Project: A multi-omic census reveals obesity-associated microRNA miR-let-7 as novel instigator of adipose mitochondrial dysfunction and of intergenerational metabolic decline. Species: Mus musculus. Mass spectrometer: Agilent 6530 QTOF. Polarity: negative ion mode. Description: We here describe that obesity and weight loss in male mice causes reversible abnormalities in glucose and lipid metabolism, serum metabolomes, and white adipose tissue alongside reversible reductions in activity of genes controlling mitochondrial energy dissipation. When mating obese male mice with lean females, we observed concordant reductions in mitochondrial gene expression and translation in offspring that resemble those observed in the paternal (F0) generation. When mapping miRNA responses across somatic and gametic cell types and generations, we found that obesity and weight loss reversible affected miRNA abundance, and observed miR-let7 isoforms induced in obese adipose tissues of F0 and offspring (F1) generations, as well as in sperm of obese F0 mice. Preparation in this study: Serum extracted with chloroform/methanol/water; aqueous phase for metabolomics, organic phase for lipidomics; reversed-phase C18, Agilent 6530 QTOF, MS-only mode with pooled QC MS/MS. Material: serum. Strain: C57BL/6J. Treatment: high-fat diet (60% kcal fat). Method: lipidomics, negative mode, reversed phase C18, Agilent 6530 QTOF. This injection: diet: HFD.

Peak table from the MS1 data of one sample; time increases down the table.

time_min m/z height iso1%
4.79 145.044 1.3e3 -
4.79 455.017 1.2e3 -
4.79 737.527 1.2e3 -
4.79 240.984 1.2e3 -
4.79 469.291 1.1e3 -
4.79 937.558 1.1e3 -
4.79 403.009 1.1e3 -
4.80 456.998 3.0e3 -
4.80 359.190 3.0e3 -
4.80 373.206 2.9e3 29
4.80 335.037 2.9e3 -
4.80 820.551 2.9e3 79
4.80 363.253 2.7e3 -
4.80 347.151 2.6e3 -
4.80 627.020 2.4e3 -
4.80 297.153 2.2e3 -
4.80 447.038 2.1e3 -
4.80 529.291 1.9e3 -
4.80 359.008 1.9e3 -
4.80 242.073 1.9e3 -
4.80 884.569 1.9e3 -
4.80 435.181 1.8e3 -
4.80 280.109 1.7e3 -
4.80 621.004 1.7e3 -
4.80 431.175 1.6e3 -
4.80 200.059 1.6e3 -
4.80 307.211 1.6e3 -
4.80 913.726 1.6e3 -
4.80 533.380 1.6e3 -
4.80 261.068 1.5e3 -
4.80 249.155 1.5e3 -
4.80 187.025 1.5e3 -
4.80 875.563 1.4e3 -
4.80 898.579 1.3e3 -
4.80 169.067 1.3e3 -
4.80 583.384 1.3e3 -
4.80 110.979 1.3e3 -
4.80 94.988 1.3e3 -
4.80 407.316 1.2e3 -
4.80 297.241 1.2e3 -
4.81 764.580 3.3e3 -
4.81 445.366 3.0e3 -
4.81 135.033 3.0e3 -
4.81 365.036 2.9e3 -
4.81 430.160 2.9e3 -
4.81 225.009 2.8e3 -
4.81 441.256 2.7e3 35
4.81 499.174 2.6e3 -
4.81 377.102 2.4e3 -
4.81 382.139 2.3e3 -
4.81 376.179 2.0e3 -
4.81 130.947 2.0e3 -
4.81 1440.852 1.8e3 82
4.81 485.281 1.6e3 -
4.81 146.984 1.6e3 -
4.81 253.144 1.6e3 -
4.81 269.133 1.4e3 -
4.81 199.054 1.2e3 -
4.81 321.007 1.2e3 -
4.81 558.458 1.2e3 -
4.81 573.395 1.1e3 -
4.82 160.065 2.9e3 -
4.82 378.102 2.4e3 -
4.82 817.562 2.3e3 -
4.82 363.328 1.9e3 -
4.82 202.035 1.6e3 -
4.82 296.105 1.6e3 -
4.82 115.038 1.5e3 -
4.82 845.586 1.5e3 -
4.82 134.050 1.4e3 -
4.82 104.038 1.4e3 -
4.82 818.552 1.4e3 -
4.82 852.548 1.3e3 -
4.82 473.284 1.2e3 -
4.82 268.122 1.1e3 -
4.82 500.384 1.1e3 -
4.82 770.542 3.5e3 57
4.82 139.010 2.8e3 -
4.82 325.313 2.4e3 -
4.82 105.021 2.0e3 -
4.82 421.220 1.8e3 -
4.82 745.556 1.5e3 -
4.82 329.021 1.3e3 -
4.82 349.139 1.3e3 -
4.82 292.036 1.2e3 -
4.82 892.558 1.1e3 -
4.83 784.550 3.3e3 45
4.83 712.502 2.3e3 -
4.83 850.562 2.2e3 68
4.83 361.131 2.0e3 -
4.83 1051.570 1.8e3 -
4.83 417.331 1.5e3 -
4.84 557.458 2.2e3 -
4.84 186.115 1.4e3 -
4.84 137.037 1.3e3 -
4.84 173.082 1.3e3 -
4.84 579.410 1.2e3 -
4.85 672.524 1.3e3 66
4.86 760.495 2.6e3 -
4.86 269.092 2.0e3 -
4.86 742.579 1.3e3 -
4.87 794.537 2.9e3 68
4.87 282.255 2.3e3 -
4.87 1002.571 1.6e3 -
4.87 425.366 3.4e3 34
4.89 225.007 2.9e3 -
4.89 740.552 1.3e3 -
4.89 776.587 1.3e3 -
4.89 254.223 1.3e3 -
4.89 1080.566 1.2e3 63
4.89 898.558 1.2e3 -
4.90 808.550 3.3e3 50
4.90 1086.584 1.7e3 61
4.90 138.024 1.2e3 -
4.90 954.566 1.1e3 55
4.91 225.011 2.2e3 -
4.91 575.434 1.7e3 -
4.91 212.103 1.6e3 -
4.91 1162.568 1.2e3 60
4.92 285.185 1.6e3 -
4.92 203.028 1.3e3 -
4.92 744.563 3.6e3 56
4.92 818.586 3.0e3 -
4.92 766.541 2.2e3 49
4.92 844.574 1.7e3 -
4.92 998.564 1.6e3 64
4.92 351.330 1.4e3 -
4.93 780.563 2.9e3 46
4.93 945.570 1.6e3 -
4.93 740.565 1.1e3 -
4.94 924.587 2.5e3 41
4.95 994.580 1.2e3 73
4.96 872.568 3.4e3 -
4.96 171.101 2.2e3 -
4.96 288.016 1.5e3 -
4.96 895.572 1.4e3 -
4.97 197.053 2.2e3 -
4.97 1052.579 1.4e3 -
4.97 918.554 1.2e3 59
4.97 1186.565 1.1e3 -
4.97 59.080 3.5e3 -
4.97 269.093 2.0e3 -
4.97 1022.564 1.7e3 57
4.97 1110.584 1.7e3 -
4.97 1104.567 1.2e3 -
4.98 749.534 1.1e3 -
4.99 227.205 2.3e3 -
4.99 269.249 2.1e3 -
5.00 571.514 2.0e3 -
5.01 239.100 3.6e3 -
5.01 224.028 3.0e3 -
5.01 702.546 1.9e3 46
5.01 223.144 1.8e3 -
5.01 579.404 1.3e3 -
5.02 422.132 2.2e3 -
5.02 319.233 1.5e3 -
5.02 489.280 2.2e3 -
5.02 352.216 2.1e3 -
5.02 174.006 1.8e3 -
5.02 538.485 1.6e3 -
5.03 852.575 2.8e3 57
5.03 101.005 2.2e3 -
5.03 309.180 1.9e3 -
5.03 401.141 1.4e3 -
5.03 877.578 1.4e3 -
5.03 254.225 1.3e3 -
5.03 728.566 1.2e3 -
5.04 439.380 1.7e3 -
5.05 409.314 2.9e3 -
5.05 341.113 2.7e3 -
5.05 577.449 2.4e3 28
5.05 1062.583 2.1e3 56
5.05 726.936 1.9e3 62
5.05 431.185 1.1e3 -
5.06 1056.568 1.7e3 65
5.06 297.249 1.2e3 -
5.07 568.496 2.7e3 48
5.07 283.033 2.2e3 -
5.07 186.043 2.1e3 -
5.07 340.129 2.0e3 -
5.07 171.138 1.7e3 -
5.07 203.033 1.5e3 -
5.07 417.321 1.1e3 -
5.07 210.042 1.1e3 -
5.07 736.494 2.6e3 56
5.07 297.090 2.1e3 -
5.07 171.134 1.8e3 -
5.07 718.484 1.6e3 59
5.07 688.494 1.4e3 55
5.07 799.554 1.2e3 68
5.08 1656.132 2.1e3 92
5.08 694.485 1.6e3 -
5.08 269.247 1.2e3 -
5.08 712.496 1.2e3 -
5.09 862.583 1.5e3 -
5.09 104.038 1.3e3 -
5.11 861.581 1.3e3 -
5.11 1500.095 1.1e3 109
5.11 830.576 2.3e3 57
5.11 845.564 1.1e3 -
